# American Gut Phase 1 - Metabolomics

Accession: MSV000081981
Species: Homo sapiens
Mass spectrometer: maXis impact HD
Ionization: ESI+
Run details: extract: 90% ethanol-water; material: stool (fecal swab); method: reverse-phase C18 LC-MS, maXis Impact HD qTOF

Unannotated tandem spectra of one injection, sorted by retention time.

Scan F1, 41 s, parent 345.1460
strong [above 33% of base peak] | 255.1078,213.0019
medium [8-33%] | 200.0935,282.1103,343.2231,104.0150,257.1127,211.1213,237.1231,279.2602,195.0822,283.2634,163.0995,195.0111,202.0804,268.1158,325.1499,186.9645,165.0645,241.1255,285.8187,343.1901

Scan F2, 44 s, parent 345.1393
strong [above 33% of base peak] | 345.1403
medium [8-33%] | 255.1046,195.0862,209.1045
weak [below 8%] | 216.9960,149.1328,265.1131,326.1769,112.0731,163.1492,209.9805,211.1177,225.0917,293.7604,150.0879,212.1087,339.2174,122.0728,237.0991,260.8563,263.1088,294.8583

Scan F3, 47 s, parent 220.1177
strong [above 33% of base peak] | 220.1152
medium [8-33%] | 90.0550,202.1098,184.0930,188.9271
weak [below 8%] | 218.1138,201.1284,116.0303,132.0967,95.0486,195.9382,184.0701,176.1165,121.1026,178.9722,178.1232,218.0955,114.9667,124.0809,103.0741,189.0912,155.0203

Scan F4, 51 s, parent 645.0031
strong [above 33% of base peak] | 645.0124,622.0379,383.9937,442.3508,558.8727,536.0146,420.8832,443.8749,457.7464,410.8259
medium [8-33%] | 340.3893,357.2307,288.0260,607.0795,592.8547,311.3407,452.8337,396.8491,290.0706,603.0224,140.0130,506.7867

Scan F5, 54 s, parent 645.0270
strong [above 33% of base peak] | 597.9526,400.9890,230.9912,276.0789,435.1256,397.7531,554.0730,194.9330,505.9488,641.5300,438.1189,597.0238,513.9722,253.9710,308.0266,526.9657,551.0718,602.0183,628.1222,640.0090,418.8650,582.9458

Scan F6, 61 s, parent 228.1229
strong [above 33% of base peak] | 228.1208
medium [8-33%] | 204.9680,182.1159,210.1135,163.9419,186.9532,161.9998,81.0671
weak [below 8%] | 184.9465,197.0452,164.1082,128.0707,223.0240,164.9865,226.2029,165.0954,210.9505

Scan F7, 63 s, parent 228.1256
strong [above 33% of base peak] | 228.1218
medium [8-33%] | 182.1162,164.1053,204.9360,183.1221,181.9559,204.1172,136.1163,90.9459,216.0793,119.0822,135.9468,129.0604,181.0861
weak [below 8%] | 210.0996,218.0657,215.0239,182.0948,204.9918,187.0441,204.9704,163.9400

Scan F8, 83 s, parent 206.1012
strong [above 33% of base peak] | 188.0702,146.0589
medium [8-33%] | 159.0936,118.0664,189.0831
weak [below 8%] | 147.0627,107.0637,146.1889,182.9829,132.0887,161.0794,143.0747,105.9363,119.0627,121.0888,184.9342,189.1044,144.0760

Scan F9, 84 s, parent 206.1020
strong [above 33% of base peak] | 188.0704,146.0603
medium [8-33%] | 144.0822
weak [below 8%] | 123.1142,147.0623,143.0744,189.0724,145.8353,204.1321,188.0397,149.0273,132.0859,118.0586,118.9381,131.0704,146.0373,170.0577,159.0944,145.0837,160.0748

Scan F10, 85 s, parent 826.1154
strong [above 33% of base peak] | 622.0286
medium [8-33%] | 623.0612,206.1040,205.0994,622.9828,331.9604,466.8896,352.8586,252.0733,684.8649,408.0753,791.9533
weak [below 8%] | 146.0876,351.9416,624.0274,716.8605,205.0728,716.9167,593.9744,352.9436,695.8590,351.9670

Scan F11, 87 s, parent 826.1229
strong [above 33% of base peak] | 622.0272,205.0972
medium [8-33%] | 188.0709,623.0391,540.0063,465.7861
weak [below 8%] | 206.1121,85.0115,159.0923,447.9979,780.0157,254.9302,624.0179,203.0326,707.6760,479.9823,329.9644,190.0843,464.4242,808.8282,477.9764,621.9271

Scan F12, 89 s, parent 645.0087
strong [above 33% of base peak] | 645.0101,642.0059
medium [8-33%] | 641.9141,415.9731,268.0925,331.2225,542.0248,535.1885,313.0458,610.9725,641.5206,601.9719,329.9601,438.1926,427.7175,206.9739,400.7242,488.7864,230.8672,498.9793

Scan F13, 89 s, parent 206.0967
strong [above 33% of base peak] | 188.0708,146.0601
medium [8-33%] | 118.0660
weak [below 8%] | 159.0922,144.0830,132.0844,189.0760,170.0580,206.0981,144.9276,148.0709,115.0559,119.0703,145.0838,190.0747,117.0557,176.9801,171.0592,143.0720,186.9167,130.0643,160.9893

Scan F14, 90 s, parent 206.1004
strong [above 33% of base peak] | 188.0703,146.0604,118.0637
medium [8-33%] | 144.0786,170.0663,159.0925,132.0788,189.0742
weak [below 8%] | 143.0742,176.9926,133.0794,147.0663,128.0499,125.9866,115.0549,142.0658,146.0868,105.0010,131.0756,145.0847,144.0442

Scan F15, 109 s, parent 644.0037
strong [above 33% of base peak] | 644.0101
medium [8-33%] | 641.0009,602.0180
weak [below 8%] | 641.5032,623.0389,561.1448,407.0985,404.0126,153.9654,171.9521,271.1147,288.9338,607.0483,513.8696,535.1363,454.9985,642.0099,626.1245,434.0957,479.9918,562.9099,578.7438

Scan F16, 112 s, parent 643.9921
strong [above 33% of base peak] | 641.0049,602.0205,356.9376,443.0703,418.0067,488.6630,493.7259,124.0789
medium [8-33%] | 492.0648,617.7209,629.1046,423.1595,567.1962,360.0103,472.9290,641.5086,500.9413,611.0605,539.1743

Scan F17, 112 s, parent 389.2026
strong [above 33% of base peak] | 389.2021
medium [8-33%] | 387.1422,332.0341,132.1076,216.1256,317.9227,197.0480,298.7305,387.2631,371.0519,341.9838,343.1256,180.1040,248.0755,333.9435
weak [below 8%] | 247.9414,254.8688,386.0959,332.1927,365.8385,314.0673,361.1328

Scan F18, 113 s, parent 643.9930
strong [above 33% of base peak] | 640.9953,542.0015,241.8551,641.4969,631.0233,570.2278,641.9979,522.9449,455.9340,604.1323,186.9279,584.9129,500.0068,505.4192,602.0097,637.9603,255.0683
medium [8-33%] | 539.9998,345.1202,531.2148,641.2145,250.0298

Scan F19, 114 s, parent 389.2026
strong [above 33% of base peak] | 389.2038
medium [8-33%] | 387.1880,320.8447,196.0244,254.9328,193.1049,337.9833
weak [below 8%] | 165.0895,166.0595,303.1687,299.0503,130.0851,250.8352,360.2223,226.1052,148.1104,287.1640,150.0646,266.1434,359.9424,330.8449,365.0407

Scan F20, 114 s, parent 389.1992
strong [above 33% of base peak] | 389.2045
medium [8-33%] | 355.0622,387.2213,197.1089,370.1514,327.1104,284.1484,325.0892,274.1443,270.1177,280.8658,293.9152,369.1512,242.9303
weak [below 8%] | 188.0381,235.0492,167.9827,315.9920,384.0792,135.1110,205.1303,236.0884

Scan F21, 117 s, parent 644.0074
strong [above 33% of base peak] | 644.0116
medium [8-33%] | 602.0256,641.0012,525.9967
weak [below 8%] | 533.9413,195.9117,603.0328,589.2379,641.0895,481.0236,219.0716,484.0340,553.3099,561.9697,591.0044,634.6132,328.8505,492.0119,641.2009,143.0789,337.2122,534.7681

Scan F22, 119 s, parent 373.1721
strong [above 33% of base peak] | 373.1709,371.1912,283.1414
medium [8-33%] | 232.1199,328.7418,226.1266,207.0987,276.9833,158.9746,165.1003,165.0026,328.0077,333.9206,174.0534,131.0918,234.0640,284.9995
weak [below 8%] | 116.0679,182.0850,225.0893,272.0140,244.1099

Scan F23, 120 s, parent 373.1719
strong [above 33% of base peak] | 373.1725,371.1921
medium [8-33%] | 283.1423,349.0067,329.1765,263.2277
weak [below 8%] | 325.1544,207.0656,145.1034,331.2184,357.9928,237.9892,196.1039,297.8710,326.1217,138.0677,193.1065,210.1157,243.1191,270.0533,239.1445,267.9411

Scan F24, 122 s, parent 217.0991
strong [above 33% of base peak] | 144.0820,217.0995
medium [8-33%] | 145.0829,151.9416,169.9525,204.0910,192.9553
weak [below 8%] | 170.1518,202.9190,143.1170,115.0561

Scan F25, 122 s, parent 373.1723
strong [above 33% of base peak] | 373.1725,371.1930
medium [8-33%] | 283.1431,245.9342,360.8502,239.0563,284.1424,191.9460,265.1389
weak [below 8%] | 131.9740,254.9245,224.1268,338.0018,172.9845,253.1304,282.9535,166.0915,349.0083,329.0908,121.9916,199.1831,217.0194

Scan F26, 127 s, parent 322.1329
strong [above 33% of base peak] | 320.1426
medium [8-33%] | 262.1313,291.9885
weak [below 8%] | 306.3709,180.8790,234.0744,199.1786,84.0816,198.0767,251.0815,320.1952,143.0673,161.0581,261.1319,277.0977,319.1252,241.1410,130.9363,287.1276,140.1037,193.0654,271.9127

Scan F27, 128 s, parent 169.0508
strong [above 33% of base peak] | 169.0500,144.9592,147.0392,113.0354,146.0917,166.0155,145.9839,151.0954,137.1040,152.9598,140.9515,143.0522
medium [8-33%] | 151.0839,145.9597,78.9691

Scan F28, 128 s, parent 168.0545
strong [above 33% of base peak] | 168.0548
medium [8-33%] | 139.0548,162.0068,162.0703,135.0284,80.9455,100.9886,142.0346
weak [below 8%] | 143.9964,126.0418,155.0452,84.9586,85.9644,147.0366

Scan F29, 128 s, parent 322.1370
strong [above 33% of base peak] | 320.1388
medium [8-33%] | 262.1309,319.1353,322.1329
weak [below 8%] | 263.1430,261.1289,114.0630,238.1683,264.0300,144.0779,169.9510,291.9808,187.1503,211.0744,319.7832,146.0941,299.0531,303.0328,304.1227,135.0219,251.0775,189.1015

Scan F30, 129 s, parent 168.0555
strong [above 33% of base peak] | 168.0551
medium [8-33%] | 148.0548,135.0513,151.0932,117.0422,124.0301
weak [below 8%] | 155.9745,139.0506,84.0805,84.9592,159.0322,164.9796,137.0190,133.0159,163.0226,116.9586

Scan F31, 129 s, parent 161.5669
strong [above 33% of base peak] | 139.0515,148.0556
medium [8-33%] | 126.0453,135.0487,145.0169,131.0612,118.0013,138.9778,139.9806,125.0026,118.9988

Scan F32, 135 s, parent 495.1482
strong [above 33% of base peak] | 495.1471
medium [8-33%] | 388.1635
weak [below 8%] | 371.1846,375.2025,159.1176,376.1969,423.1031,440.5059,409.9164,169.0721,493.2279,228.0877,435.2864,479.2546,176.9025,196.0997,185.0774,330.0752,477.2086,193.0420,305.6855,416.2092

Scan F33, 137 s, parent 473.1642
strong [above 33% of base peak] | 393.2084
medium [8-33%] | 394.2213,309.2954,365.1371,192.0164,90.9757,457.1528,471.1823,263.0217
weak [below 8%] | 118.0825,357.0418,235.0220,269.0295,167.0213,199.1008,277.1438,359.1277,235.1395,323.0599,466.2011,471.2615,116.0720

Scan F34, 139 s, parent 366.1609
strong [above 33% of base peak] | 364.1667,366.1590
medium [8-33%] | 294.1062,182.0655,321.2045,281.0179,185.0642,187.1504,277.1034,339.2139,223.1240,145.0376,190.0468,363.1634
weak [below 8%] | 236.8902,225.0859,304.1367,341.1528,359.2385,306.1576,349.1297,326.8868

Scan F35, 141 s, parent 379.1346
strong [above 33% of base peak] | 377.1414,379.1320
weak [below 8%] | 319.1352,261.1312,265.0903,355.1911,239.9773,275.1237,312.0245,377.0067,277.0996,149.0733,177.0316,182.0799,377.0680,151.9901,272.0918,210.9489,360.1887,121.1035,259.8542,338.0148

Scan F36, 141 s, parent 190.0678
strong [above 33% of base peak] | 190.0661
medium [8-33%] | 161.0645,139.0548,166.9859,148.0558,167.9798,147.1059,172.0131
weak [below 8%] | 126.0427,139.9894,168.0539,181.0493,105.9752,162.0552,130.0653,125.9538,144.0488

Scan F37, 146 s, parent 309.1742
strong [above 33% of base peak] | 209.1336,255.0703,292.9927,158.0789,281.9059,115.0721,168.1535,295.0898,86.0935,265.2175,159.9728,287.9326,292.1362
medium [8-33%] | 109.0770,214.1054,277.2091,212.0079,266.1278,164.8970,307.0497

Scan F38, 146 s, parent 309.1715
strong [above 33% of base peak] | 307.1799,290.1703,76.0192,244.1341,86.0923,95.0702,135.0903,185.0564,188.0471,154.0732,179.0517,244.0408,285.0301,162.0191,290.8806,122.0491,165.1387,209.1270,274.1755

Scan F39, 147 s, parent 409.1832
strong [above 33% of base peak] | 409.1834
medium [8-33%] | 407.1917
weak [below 8%] | 130.0853,339.2146,278.1845,164.1884,180.0751,329.1024,305.1356,121.0337,108.0463,193.0446,316.0030,407.1295,184.0764,127.1097,211.1154,336.1909,373.1284,156.0760,360.9713,133.0437

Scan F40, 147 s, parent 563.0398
strong [above 33% of base peak] | 293.0123
medium [8-33%] | 294.0176,295.0115,271.0314
weak [below 8%] | 159.1215,243.0726,465.7571,292.9396,386.9209,342.1360,331.1058,120.0263,306.7155,324.8879,532.2236,549.2224,327.0784,275.0878,341.1382,532.1790,561.2816,434.9492

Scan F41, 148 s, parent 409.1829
strong [above 33% of base peak] | 409.1843,407.1887
weak [below 8%] | 407.1409,349.1840,350.1876,405.9514,351.2172,365.1523,149.9834,187.0804,376.9887,349.1450,322.9822,383.9992,405.8379,213.9792,372.9248,248.3092,294.1600,347.0386,361.9754,152.1238

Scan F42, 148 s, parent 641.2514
strong [above 33% of base peak] | 371.2274
medium [8-33%] | 133.0859,372.2338,89.0594,177.1121,156.0115,271.0353
weak [below 8%] | 221.1376,283.1779,327.2104,134.0905,373.2303,239.1522,273.0289,602.0295,90.0598,272.0318

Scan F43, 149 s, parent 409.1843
strong [above 33% of base peak] | 407.1891
medium [8-33%] | 409.1868,349.1843
weak [below 8%] | 350.1885

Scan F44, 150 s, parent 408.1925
strong [above 33% of base peak] | 408.1922,349.1836
weak [below 8%] | 350.1845

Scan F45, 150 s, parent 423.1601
strong [above 33% of base peak] | 423.1593,421.1686
medium [8-33%] | 321.1201,363.1616
weak [below 8%] | 207.0523,179.0049,365.1933,265.0666,335.1336,420.2352,421.2450,375.2304,248.0396,326.9959,406.1668,146.0195,282.0432,334.0883,277.0898,285.1369,188.1205,243.9943

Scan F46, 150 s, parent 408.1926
strong [above 33% of base peak] | 408.1927,349.1839
weak [below 8%] | 350.1893,351.1869

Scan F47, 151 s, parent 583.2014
strong [above 33% of base peak] | 583.2018
medium [8-33%] | 463.2512
weak [below 8%] | 287.1499,464.2636,483.2590,358.0894,450.6749,568.2720,226.1015,173.0827,239.0790,580.2184,567.2639,332.1698,558.0226,114.0643,542.7332,284.1663,365.9507,268.0309,413.9854,415.1239

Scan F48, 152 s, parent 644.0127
strong [above 33% of base peak] | 644.0077
medium [8-33%] | 602.0286,640.9907,384.0030,543.0209,237.0497,359.0104,474.0642,625.2835
weak [below 8%] | 222.0999,641.5004,642.2999,640.3224,375.9593,450.9707,493.6541,361.0278,566.8239,192.0041,228.1019,395.1917,496.4267

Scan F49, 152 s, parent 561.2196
strong [above 33% of base peak] | 481.2588
medium [8-33%] | 186.1838,482.2481,478.0146,422.8198,503.2135,207.0115,368.8507,458.9638,379.2904,310.8539,483.2469,219.0483,248.0756,328.0921,331.0499,351.7971,257.1180,290.9963,375.0925,339.2126,303.0154

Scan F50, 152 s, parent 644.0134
strong [above 33% of base peak] | 644.0089
medium [8-33%] | 641.0049,628.0858,292.0497,629.2395,605.3510,641.2622
weak [below 8%] | 602.0006,642.2958,252.0288,604.0184,527.1747,228.0809,454.1853,569.0850,330.0648,455.9953,287.1404,412.9104,283.1322,370.0225,539.9995

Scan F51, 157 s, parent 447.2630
strong [above 33% of base peak] | 429.2339,103.0379
medium [8-33%] | 89.0589,133.0854,393.2116,430.2380,177.1113,447.2650
weak [below 8%] | 383.2280,191.0916,411.2290,175.0985,147.0636,235.1146,131.0697,87.0437,431.2419,221.1379,385.2086,207.1198,279.1432,90.0641

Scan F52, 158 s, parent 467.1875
strong [above 33% of base peak] | 465.1942,467.1927
medium [8-33%] | 407.1907,408.1945,365.1457,350.1858,195.0529,217.0925
weak [below 8%] | 304.8242,251.0890,251.1508,464.7411,328.0809,353.1543,231.1062,362.9910,457.2230,228.0532,418.1573,450.1976,168.0102,239.0316

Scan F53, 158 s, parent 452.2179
strong [above 33% of base peak] | 452.2180,393.2097
medium [8-33%] | 394.2166

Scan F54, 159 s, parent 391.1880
strong [above 33% of base peak] | 391.1880
medium [8-33%] | 273.1227,389.2477
weak [below 8%] | 225.0176,291.1363,262.0808,247.9353,194.0747,255.9278,376.3668,311.1012,360.0031,231.1750,313.0949,155.9510,259.0883,347.1901,163.0078,131.0840,295.0468,165.0015,173.0730

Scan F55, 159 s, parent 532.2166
strong [above 33% of base peak] | 532.2174,473.1477
medium [8-33%] | 474.1456,517.3273,396.1222,415.2646,354.8798,249.9361,438.5294,530.2099,282.0814,263.0895,460.8874
weak [below 8%] | 326.1117,379.1185,429.1278,433.1555,211.0263,266.0488,313.1172,356.1277,421.1219

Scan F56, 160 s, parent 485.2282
strong [above 33% of base peak] | 423.2296
medium [8-33%] | 424.2284,467.2192,485.2239,180.1021,295.1558,350.1979,363.2046,290.1737,182.1154,482.2749
weak [below 8%] | 468.2240,257.1702,181.1100,220.1053,308.2082,317.1925,298.1438,175.1319,271.1839,338.2208,439.2313

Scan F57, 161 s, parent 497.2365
strong [above 33% of base peak] | 497.2365
weak [below 8%] | 495.2452,464.1953,413.1804,167.0731,288.1334,452.2148,481.1673,251.0783,436.9097,419.1054,281.0992,177.0925,451.2250,226.0824,435.2597,453.2030,494.0797,186.9949,257.0363,405.0685,194.1006

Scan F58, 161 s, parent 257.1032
strong [above 33% of base peak] | 257.1032,147.0362
medium [8-33%] | 160.0468,178.9992,182.0609,249.0410,204.0726,205.0141,222.0100
weak [below 8%] | 244.0914,248.0383,138.0325,161.1198,197.0745,134.0315,234.9470,134.9732,215.1443,240.1863,150.9672,205.0704,230.9514

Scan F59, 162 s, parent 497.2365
strong [above 33% of base peak] | 497.2356
medium [8-33%] | 495.2422
weak [below 8%] | 469.4653,298.3348,133.0815,378.2545,495.1681,222.9420,416.0679,495.1378,494.2190,226.1557,303.1093,231.1058,340.2061,341.2318,352.1393,212.8967,461.1871,331.2127,393.2247,410.9939

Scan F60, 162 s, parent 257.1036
strong [above 33% of base peak] | 257.1073,147.0376
medium [8-33%] | 160.0482,205.0148,249.0394,248.0421,235.0922,204.0696,222.0176,251.0401,179.0014,148.0423,182.0380,156.0493,125.0308
weak [below 8%] | 182.0587,181.0583,112.1130,123.1241,138.0273,139.0381,205.0749

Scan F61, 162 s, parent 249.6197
strong [above 33% of base peak] | 227.1064,205.0927,207.0561,161.0652
medium [8-33%] | 233.0705,163.0276,183.0822,196.0852,228.1089,145.0184,181.0386,174.0709,189.0414,89.0586
weak [below 8%] | 218.0955,208.0622,227.0695,201.8315,225.0637,139.0490,216.1057,231.0543

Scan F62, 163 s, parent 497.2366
strong [above 33% of base peak] | 495.2411,497.2369
medium [8-33%] | 437.2357
weak [below 8%] | 438.2413

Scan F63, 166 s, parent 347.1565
strong [above 33% of base peak] | 347.1608
medium [8-33%] | 264.9618,204.0461,198.1025,345.1425,329.1159,310.9395,126.0971,148.0359,299.0923,307.0041,127.0920,205.0750,328.2089,132.9654,286.1909,330.1381
weak [below 8%] | 306.9097,148.0694,184.0400,233.0691,163.1099
